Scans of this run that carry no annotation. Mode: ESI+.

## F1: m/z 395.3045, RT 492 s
87.045 ... 244, 158.961 ... 139, 218.943 ... 197, 275.148 ... 126, 277.065 ... 133
311.110 ... 152, 330.956 ... 167, 333.809 ... 146, 343.750 ... 41, 348.792 ... 146
359.257 ... 88, 360.758 ... 90, 367.854 ... 167, 368.308 ... 169, 379.305 ... 129
392.296 ... 114, 393.203 ... 435, 395.309 ... 999

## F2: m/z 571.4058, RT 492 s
105.073 ... 187, 129.090 ... 155, 133.087 ... 191, 175.107 ... 204, 187.140 ... 37
276.829 ... 236, 287.161 ... 174, 299.877 ... 165, 322.865 ... 116, 331.330 ... 150
339.315 ... 142, 365.105 ... 131, 489.249 ... 97, 507.336 ... 60, 526.208 ... 116
569.328 ... 140, 569.409 ... 526, 569.452 ... 174, 571.413 ... 999

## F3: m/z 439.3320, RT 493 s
110.098 ... 274, 162.904 ... 278, 204.064 ... 90, 240.883 ... 270, 257.219 ... 137
337.169 ... 51, 338.103 ... 102, 339.217 ... 82, 339.253 ... 341, 358.344 ... 164
384.163 ... 235, 394.832 ... 188, 407.324 ... 78, 409.286 ... 395, 437.234 ... 999

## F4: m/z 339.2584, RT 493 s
322.836 ... 773, 337.101 ... 999

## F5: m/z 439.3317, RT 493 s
95.088 ... 143, 161.093 ... 80, 282.826 ... 117, 312.029 ... 115, 351.813 ... 74
367.767 ... 149, 392.774 ... 98, 393.180 ... 121, 408.316 ... 107, 423.394 ... 123
424.994 ... 80, 437.200 ... 48, 437.246 ... 134, 437.291 ... 140, 439.338 ... 999

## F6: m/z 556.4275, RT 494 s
89.062 ... 114, 113.058 ... 93, 135.115 ... 97, 147.114 ... 115, 216.922 ... 72
221.132 ... 84, 234.178 ... 66, 243.094 ... 98, 258.239 ... 104, 261.241 ... 122
264.229 ... 70, 278.219 ... 64, 297.133 ... 72, 309.216 ... 77, 309.938 ... 16
316.120 ... 110, 331.174 ... 71, 344.823 ... 61, 371.782 ... 77, 386.757 ... 71
415.271 ... 90, 460.185 ... 83, 504.457 ... 80, 507.267 ... 104, 530.735 ... 45
535.879 ... 68, 553.046 ... 99, 553.404 ... 403, 553.447 ... 108, 554.323 ... 68
554.405 ... 156, 554.462 ... 103, 554.870 ... 174, 556.430 ... 999

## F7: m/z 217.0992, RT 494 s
134.069 ... 101, 162.076 ... 145, 170.969 ... 93, 186.068 ... 82, 217.103 ... 999

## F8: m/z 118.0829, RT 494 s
117.955 ... 130, 118.085 ... 999

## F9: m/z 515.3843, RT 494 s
80.948 ... 123, 99.113 ... 129, 126.082 ... 107, 161.130 ... 25, 184.884 ... 169
195.030 ... 58, 220.953 ... 130, 269.062 ... 89, 309.276 ... 71, 312.207 ... 117
344.785 ... 82, 362.825 ... 79, 371.282 ... 999, 372.294 ... 342, 378.820 ... 74
446.720 ... 80, 447.709 ... 62, 449.325 ... 108, 473.008 ... 98, 479.323 ... 108
494.762 ... 105, 497.389 ... 99, 499.146 ... 37, 499.263 ... 136, 499.816 ... 53
513.210 ... 50, 513.267 ... 116, 513.399 ... 86, 513.528 ... 116

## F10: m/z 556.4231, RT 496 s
93.072 ... 130, 95.085 ... 478, 124.077 ... 167, 130.085 ... 165, 142.086 ... 270
147.120 ... 165, 155.101 ... 242, 162.125 ... 186, 163.147 ... 304, 166.154 ... 197
184.131 ... 244, 187.165 ... 202, 197.135 ... 186, 210.140 ... 132, 222.189 ... 193
234.185 ... 349, 237.207 ... 167, 240.022 ... 186, 241.163 ... 165, 264.193 ... 230
290.217 ... 205, 298.279 ... 144, 308.219 ... 692, 309.223 ... 293, 309.278 ... 367
334.271 ... 946, 335.291 ... 186, 338.232 ... 167, 394.941 ... 172, 421.343 ... 132
470.364 ... 132, 515.138 ... 177, 545.158 ... 163, 553.409 ... 746, 554.397 ... 999
554.876 ... 811

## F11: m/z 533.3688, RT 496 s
170.204 ... 857, 177.112 ... 650, 187.107 ... 481, 195.090 ... 669, 226.949 ... 565
233.066 ... 669, 260.915 ... 613, 261.131 ... 886, 264.922 ... 141, 337.232 ... 679
339.105 ... 509, 339.287 ... 622, 350.361 ... 198, 358.815 ... 810, 362.323 ... 537
400.812 ... 980, 438.858 ... 509, 448.705 ... 518, 475.772 ... 801, 485.730 ... 999
497.367 ... 471, 502.732 ... 500, 515.373 ... 622, 516.445 ... 349, 529.219 ... 716
530.531 ... 603, 531.348 ... 754, 531.391 ... 773, 531.453 ... 339

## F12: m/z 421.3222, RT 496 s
184.895 ... 113, 216.937 ... 172, 226.967 ... 130, 263.912 ... 22, 337.103 ... 52
341.281 ... 97, 365.325 ... 156, 392.093 ... 94, 402.832 ... 178, 419.275 ... 137
421.325 ... 999

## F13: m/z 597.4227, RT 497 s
89.059 ... 477, 95.082 ... 496, 126.102 ... 553, 133.082 ... 427, 161.113 ... 433
177.108 ... 999, 192.180 ... 503, 230.069 ... 427, 231.229 ... 201, 252.881 ... 477
255.227 ... 490, 276.971 ... 421, 283.165 ... 465, 285.174 ... 534, 295.183 ... 584
297.271 ... 546, 309.274 ... 616, 340.720 ... 710, 346.788 ... 308, 355.291 ... 433
455.126 ... 364, 492.253 ... 440, 499.356 ... 440, 552.174 ... 572, 566.941 ... 371
576.444 ... 276, 580.496 ... 289, 593.932 ... 603, 594.526 ... 276, 594.879 ... 898
595.271 ... 371, 595.419 ... 741, 595.692 ... 320

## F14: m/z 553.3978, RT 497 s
133.084 ... 98, 133.098 ... 79, 135.078 ... 156, 149.130 ... 69, 170.115 ... 127
179.139 ... 82, 189.162 ... 102, 191.133 ... 90, 220.973 ... 80, 222.194 ... 103
234.182 ... 95, 254.138 ... 87, 254.961 ... 91, 261.167 ... 96, 274.167 ... 74
298.753 ... 98, 304.270 ... 133, 308.223 ... 999, 334.273 ... 553, 335.266 ... 122
349.174 ... 84, 350.340 ... 80, 352.247 ... 104, 417.239 ... 157, 420.858 ... 96
442.781 ... 101, 452.884 ... 79, 460.753 ... 95, 527.994 ... 106, 528.987 ... 80
534.636 ... 92, 536.982 ... 225, 537.016 ... 177, 543.872 ... 192, 550.401 ... 91
551.449 ... 127

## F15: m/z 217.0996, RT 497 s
157.086 ... 159, 171.949 ... 140, 175.092 ... 147, 217.102 ... 999

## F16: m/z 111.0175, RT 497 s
99.510 ... 922, 100.506 ... 999, 108.536 ... 801

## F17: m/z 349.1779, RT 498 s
101.058 ... 182, 222.976 ... 126, 257.244 ... 187, 313.306 ... 192, 333.785 ... 236
347.253 ... 185, 349.178 ... 999

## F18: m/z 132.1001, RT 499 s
83.412 ... 29, 99.512 ... 999, 100.509 ... 515, 108.516 ... 121, 108.558 ... 59

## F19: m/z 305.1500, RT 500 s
125.134 ... 632, 194.963 ... 999, 202.095 ... 418, 233.012 ... 478, 235.894 ... 563
245.880 ... 478, 253.900 ... 589, 264.901 ... 675, 279.903 ... 657, 282.900 ... 478

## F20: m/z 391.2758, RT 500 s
80.942 ... 107, 96.084 ... 152, 115.962 ... 167, 149.022 ... 999, 149.060 ... 158
150.026 ... 210, 151.021 ... 152, 151.040 ... 140, 167.031 ... 191, 231.207 ... 138
249.101 ... 115, 274.907 ... 136, 279.158 ... 102, 280.049 ... 59, 343.763 ... 86
346.772 ... 121, 365.173 ... 29, 369.711 ... 148, 389.242 ... 136, 389.304 ... 124

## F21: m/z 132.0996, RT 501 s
86.097 ... 876, 98.959 ... 131, 111.018 ... 576, 115.966 ... 346, 118.963 ... 282
119.940 ... 187, 127.954 ... 180, 132.101 ... 999

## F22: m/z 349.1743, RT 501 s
85.102 ... 175, 170.078 ... 168, 302.796 ... 62, 306.703 ... 104, 312.861 ... 131
320.252 ... 134, 347.262 ... 130, 347.288 ... 97, 349.179 ... 999

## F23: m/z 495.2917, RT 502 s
133.089 ... 79, 158.065 ... 88, 202.997 ... 43, 282.821 ... 31, 284.812 ... 63
311.081 ... 62, 337.119 ... 91, 338.335 ... 73, 360.319 ... 37, 400.840 ... 86
429.283 ... 53, 438.994 ... 43, 465.007 ... 20, 471.830 ... 70, 475.390 ... 79
480.434 ... 42, 493.336 ... 47, 495.298 ... 999

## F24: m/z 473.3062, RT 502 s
80.946 ... 128, 82.944 ... 205, 129.971 ... 212, 136.075 ... 274, 158.957 ... 252
162.899 ... 103, 189.039 ... 243, 190.007 ... 165, 198.019 ... 180, 242.841 ... 286
249.069 ... 570, 250.070 ... 174, 251.195 ... 373, 277.208 ... 174, 278.894 ... 233
303.825 ... 180, 305.133 ... 756, 306.139 ... 149, 306.250 ... 240, 310.870 ... 212
360.838 ... 227, 361.192 ... 999, 362.177 ... 361, 363.192 ... 205, 377.168 ... 199
389.683 ... 162, 402.335 ... 193, 403.222 ... 199, 413.266 ... 165, 417.255 ... 600
417.361 ... 389, 418.258 ... 510, 419.257 ... 199, 424.730 ... 233, 447.820 ... 177
471.330 ... 448

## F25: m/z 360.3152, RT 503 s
191.902 ... 680, 208.903 ... 484, 231.095 ... 638, 244.178 ... 216, 268.273 ... 999
293.075 ... 886, 295.146 ... 175, 303.115 ... 680, 315.161 ... 906, 318.004 ... 731
338.830 ... 474

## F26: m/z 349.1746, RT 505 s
138.111 ... 261, 181.101 ... 999, 285.272 ... 204, 325.041 ... 568, 327.151 ... 829
332.795 ... 511, 337.846 ... 204, 347.261 ... 806

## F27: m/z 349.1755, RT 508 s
137.132 ... 999, 286.797 ... 974

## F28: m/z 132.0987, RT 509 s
86.096 ... 279, 99.513 ... 281, 100.507 ... 186, 108.514 ... 238, 108.536 ... 267
109.516 ... 172, 111.518 ... 255, 115.963 ... 198, 117.523 ... 315, 132.102 ... 999

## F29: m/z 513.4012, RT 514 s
83.084 ... 832, 181.046 ... 740, 183.027 ... 796, 207.105 ... 712, 242.921 ... 897
243.121 ... 463, 275.074 ... 518, 295.996 ... 518, 307.243 ... 860, 331.189 ... 897
380.274 ... 546, 414.758 ... 463, 420.764 ... 869, 432.285 ... 648, 438.360 ... 444
438.810 ... 601, 502.358 ... 361, 505.334 ... 490, 507.287 ... 305, 511.288 ... 999

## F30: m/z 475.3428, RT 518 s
118.971 ... 229, 145.098 ... 999, 155.174 ... 431, 173.012 ... 529, 197.154 ... 483
284.814 ... 646, 309.275 ... 424, 418.337 ... 379, 450.081 ... 379, 457.683 ... 366
457.730 ... 78, 473.339 ... 248

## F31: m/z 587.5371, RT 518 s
119.084 ... 242, 121.101 ... 259, 133.083 ... 230, 227.197 ... 999, 228.204 ... 259
241.148 ... 346, 241.214 ... 179, 283.259 ... 203, 342.715 ... 325, 458.716 ... 367
492.851 ... 173, 572.488 ... 164, 579.670 ... 242, 585.409 ... 280, 585.836 ... 194
586.034 ... 227

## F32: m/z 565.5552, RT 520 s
176.971 ... 52, 177.118 ... 44, 178.162 ... 37, 183.170 ... 33, 197.137 ... 31
209.908 ... 45, 227.199 ... 280, 228.203 ... 96, 261.006 ... 37, 281.290 ... 123
282.278 ... 779, 283.281 ... 171, 285.291 ... 38, 299.303 ... 88, 300.308 ... 32
309.323 ... 124, 310.310 ... 800, 311.314 ... 123, 327.342 ... 58, 377.213 ... 30
404.306 ... 26, 447.282 ... 25, 498.704 ... 33, 523.025 ... 26, 536.145 ... 26
562.465 ... 26, 563.428 ... 48, 563.900 ... 73, 565.563 ... 999

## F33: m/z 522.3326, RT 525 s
85.105 ... 223, 133.086 ... 361, 169.197 ... 140, 175.129 ... 95, 183.171 ... 111
190.900 ... 130, 208.918 ... 164, 211.236 ... 78, 217.107 ... 89, 221.141 ... 200
223.128 ... 119, 227.197 ... 999, 228.199 ... 167, 228.961 ... 72, 245.154 ... 109
252.185 ... 138, 269.791 ... 188, 270.255 ... 145, 329.186 ... 237, 366.790 ... 73
375.190 ... 113, 430.811 ... 119, 463.279 ... 106, 520.409 ... 162

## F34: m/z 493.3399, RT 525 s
177.111 ... 15, 236.124 ... 17, 280.018 ... 34, 285.788 ... 35, 326.823 ... 16
327.256 ... 123, 328.253 ... 104, 329.083 ... 17, 329.263 ... 31, 334.050 ... 14
350.208 ... 46, 378.878 ... 27, 449.867 ... 53, 458.929 ... 49, 468.961 ... 26
490.806 ... 20, 493.347 ... 999

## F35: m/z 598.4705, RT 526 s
94.066 ... 256, 95.079 ... 315, 105.068 ... 259, 109.098 ... 327, 117.096 ... 386
129.049 ... 360, 135.115 ... 232, 147.100 ... 300, 149.131 ... 214, 153.120 ... 270
163.145 ... 208, 189.159 ... 270, 196.129 ... 217, 219.177 ... 226, 231.207 ... 220
239.145 ... 273, 260.241 ... 256, 264.241 ... 220, 266.102 ... 297, 267.229 ... 262
272.875 ... 208, 276.232 ... 630, 311.285 ... 253, 334.276 ... 999, 335.291 ... 485
350.263 ... 446, 364.278 ... 217, 378.289 ... 217, 380.271 ... 678, 381.275 ... 389
461.746 ... 205, 568.887 ... 208, 579.475 ... 241, 581.488 ... 217, 595.353 ... 265
596.510 ... 324

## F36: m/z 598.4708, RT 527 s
95.086 ... 198, 96.082 ... 126, 104.069 ... 105, 107.084 ... 142, 117.090 ... 124
121.100 ... 267, 132.063 ... 187, 138.131 ... 99, 142.090 ... 126, 143.098 ... 146
149.130 ... 126, 151.146 ... 112, 161.133 ... 115, 162.054 ... 123, 184.139 ... 188
189.162 ... 98, 199.125 ... 103, 231.207 ... 109, 260.231 ... 108, 297.153 ... 99
308.252 ... 125, 309.278 ... 125, 334.273 ... 999, 335.279 ... 193, 350.267 ... 611
351.271 ... 142, 380.277 ... 276, 381.277 ... 155, 405.247 ... 99, 463.288 ... 100
524.863 ... 110, 552.755 ... 105, 555.436 ... 110, 558.601 ... 134, 579.467 ... 99
591.970 ... 127

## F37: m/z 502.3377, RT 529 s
114.135 ... 292, 121.062 ... 201, 133.087 ... 341, 162.904 ... 258, 166.088 ... 470
211.241 ... 191, 244.952 ... 191, 274.082 ... 239, 283.137 ... 180, 284.812 ... 269
290.173 ... 174, 303.134 ... 174, 333.181 ... 174, 351.198 ... 325, 351.705 ... 285
375.272 ... 158, 377.207 ... 191, 393.215 ... 279, 479.976 ... 233, 483.258 ... 269
499.276 ... 999, 500.271 ... 583, 500.326 ... 220, 500.380 ... 292

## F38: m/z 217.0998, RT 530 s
200.927 ... 999

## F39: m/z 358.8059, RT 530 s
159.116 ... 411, 190.896 ... 870, 191.112 ... 185, 239.092 ... 822, 315.170 ... 282
357.226 ... 999

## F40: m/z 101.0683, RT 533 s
100.112 ... 73, 101.071 ... 999

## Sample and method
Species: Homo sapiens
MS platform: maXis
Clinical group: healthy
Material: facial skin swab
Extract: ethanol-water 1:1
Method: C18 reverse phase, ESI positive, maXis
Dataset: Shiseido skin samples
